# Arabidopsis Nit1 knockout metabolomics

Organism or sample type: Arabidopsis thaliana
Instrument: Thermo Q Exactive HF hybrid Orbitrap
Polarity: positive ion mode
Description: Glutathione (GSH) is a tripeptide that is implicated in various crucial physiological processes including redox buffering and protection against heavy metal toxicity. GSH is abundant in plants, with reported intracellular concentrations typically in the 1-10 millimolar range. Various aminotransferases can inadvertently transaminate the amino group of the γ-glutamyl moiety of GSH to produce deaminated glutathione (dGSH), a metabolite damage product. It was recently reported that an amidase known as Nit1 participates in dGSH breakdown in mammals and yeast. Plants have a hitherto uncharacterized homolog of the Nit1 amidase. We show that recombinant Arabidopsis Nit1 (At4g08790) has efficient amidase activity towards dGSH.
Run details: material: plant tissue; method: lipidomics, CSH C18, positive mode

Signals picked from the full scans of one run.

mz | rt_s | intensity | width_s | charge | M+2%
543.4933 | 500 | 5.8e5 | 2 | - | -
1146.3475 | 500 | 5.7e5 | 3 | - | -
557.5085 | 500 | 5.6e5 | 3 | - | -
517.4776 | 500 | 5.0e5 | 4 | - | -
170.4097 | 500 | 4.7e5 | 5 | - | -
721.9763 | 500 | 1.0e6 | 3 | - | -
693.7937 | 500 | 8.3e5 | 4 | - | -
261.2581 | 500 | 4.8e5 | 3 | - | -
137.1326 | 501 | 7.4e5 | 5 | - | -
299.2737 | 501 | 6.6e5 | 5 | - | -
219.2110 | 501 | 5.8e5 | 5 | - | -
159.1170 | 501 | 5.8e5 | 2 | - | -
850.6184 | 501 | 3.9e6 | 4 | 1 | 20
676.6042 | 501 | 2.8e6 | 5 | 1 | 17
489.4458 | 501 | 9.4e5 | 4 | - | -
491.4617 | 501 | 7.1e5 | 4 | - | -
393.3521 | 501 | 7.0e5 | 5 | - | -
779.5852 | 502 | 7.9e5 | 2 | 1 | 51
652.5667 | 502 | 7.8e5 | 3 | - | -
737.6006 | 502 | 3.2e6 | 4 | - | -
738.6044 | 502 | 2.4e6 | 4 | - | -
813.6598 | 502 | 9.7e5 | 4 | - | -
803.7116 | 502 | 9.4e5 | 3 | - | -
817.6130 | 502 | 8.0e5 | 2 | - | -
812.6566 | 502 | 1.2e6 | 3 | - | -
279.1514 | 502 | 4.9e5 | 4 | - | -
163.1331 | 503 | 2.0e6 | 49 | - | -
214.1019 | 503 | 1.3e6 | 7 | - | -
699.5921 | 503 | 6.1e5 | 2 | - | -
304.2138 | 504 | 9.2e5 | 3 | - | -
1031.2904 | 504 | 4.5e6 | 4 | 1 | 99
245.0736 | 504 | 3.5e6 | 4 | - | -
1008.2903 | 504 | 3.4e6 | 4 | 1 | 50
245.3236 | 504 | 3.3e6 | 4 | - | -
245.5731 | 504 | 3.1e6 | 4 | 2 | -
1007.2897 | 504 | 3.1e6 | 5 | - | -
245.8148 | 504 | 3.0e6 | 3 | 2 | -
966.2559 | 504 | 2.1e6 | 3 | 1 | 56
245.8230 | 504 | 1.9e6 | 3 | 2 | -
1050.3578 | 504 | 1.9e6 | 3 | 1 | 98
965.2553 | 504 | 1.8e6 | 4 | - | -
698.5891 | 504 | 1.5e6 | 4 | - | -
225.0431 | 504 | 9.4e5 | 2 | - | -
299.0623 | 504 | 7.4e5 | 3 | - | -
944.7827 | 504 | 7.1e5 | 3 | - | -
281.0515 | 504 | 7.0e5 | 2 | - | -
132.1385 | 504 | 6.9e5 | 33 | - | -
149.0450 | 504 | 6.8e5 | 2 | - | -
1018.8687 | 504 | 6.4e5 | 4 | - | -
981.3721 | 505 | 3.3e6 | 3 | - | -
981.1610 | 505 | 2.9e6 | 4 | - | -
129.1024 | 505 | 5.9e5 | 30 | - | -
1037.3432 | 505 | 5.3e5 | 4 | 1 | -
719.6121 | 506 | 6.3e5 | 2 | - | -
941.6525 | 507 | 4.5e6 | 4 | 1 | 22
714.6560 | 507 | 3.1e6 | 4 | 1 | -
214.1009 | 507 | 1.0e6 | 4 | - | -
864.7096 | 507 | 8.7e5 | 4 | - | -
214.0741 | 507 | 5.2e5 | 3 | - | -
141.0006 | 507 | 4.5e6 | 53 | - | -
219.0478 | 507 | 7.6e5 | 25 | - | -
658.6146 | 507 | 6.6e5 | 4 | 1 | -
638.5880 | 509 | 1.0e6 | 4 | 1 | -
696.6876 | 509 | 2.2e6 | 4 | 1 | 12
216.1544 | 509 | 6.6e5 | 4 | - | -
719.6729 | 509 | 6.4e5 | 3 | - | -
951.7379 | 509 | 6.0e5 | 4 | 1 | 34
902.5889 | 509 | 5.5e5 | 4 | 1 | -
409.3834 | 509 | 5.2e5 | 4 | 1 | -
660.6301 | 510 | 6.9e5 | 4 | 1 | -
708.6881 | 510 | 6.4e5 | 4 | - | -
912.7669 | 510 | 5.1e5 | 4 | 1 | 16
890.7246 | 511 | 5.0e6 | 4 | 1 | 20
817.6120 | 511 | 3.3e6 | 3 | 1 | 21
795.6299 | 511 | 2.9e6 | 4 | 1 | 22
895.6799 | 511 | 2.4e6 | 4 | 1 | 19
800.7291 | 512 | 7.2e5 | 4 | 1 | 23
666.5831 | 513 | 3.2e6 | 4 | 1 | 14
240.2689 | 513 | 2.2e6 | 5 | 1 | -
150.0269 | 514 | 3.1e6 | 24 | - | -
718.6874 | 514 | 8.3e5 | 4 | 1 | 10
214.1057 | 514 | 6.7e5 | 15 | - | -
214.1006 | 514 | 1.3e6 | 13 | - | -
836.7292 | 514 | 6.7e5 | 4 | 1 | 32
766.6512 | 515 | 2.0e6 | 8 | 1 | -
522.5616 | 515 | 1.3e6 | 3 | 1 | -
187.0618 | 515 | 1.2e6 | 52 | - | -
597.4886 | 515 | 9.3e5 | 4 | 1 | -
599.5046 | 515 | 8.5e5 | 4 | 1 | 8
214.0803 | 517 | 1.5e6 | 13 | - | -
216.0948 | 517 | 1.0e6 | 45 | - | -
710.6458 | 517 | 9.2e5 | 5 | 1 | -
938.7830 | 518 | 1.1e6 | 4 | 1 | 25
413.2668 | 518 | 2.2e6 | 5 | 1 | 2
397.3836 | 518 | 2.0e6 | 5 | 1 | -
324.2173 | 518 | 1.3e6 | 26 | - | -
715.6018 | 518 | 1.2e6 | 3 | 1 | 19
941.6530 | 518 | 1.1e6 | 3 | 1 | 33
395.3679 | 518 | 9.8e5 | 7 | 1 | -
626.5884 | 518 | 6.7e5 | 4 | 1 | -
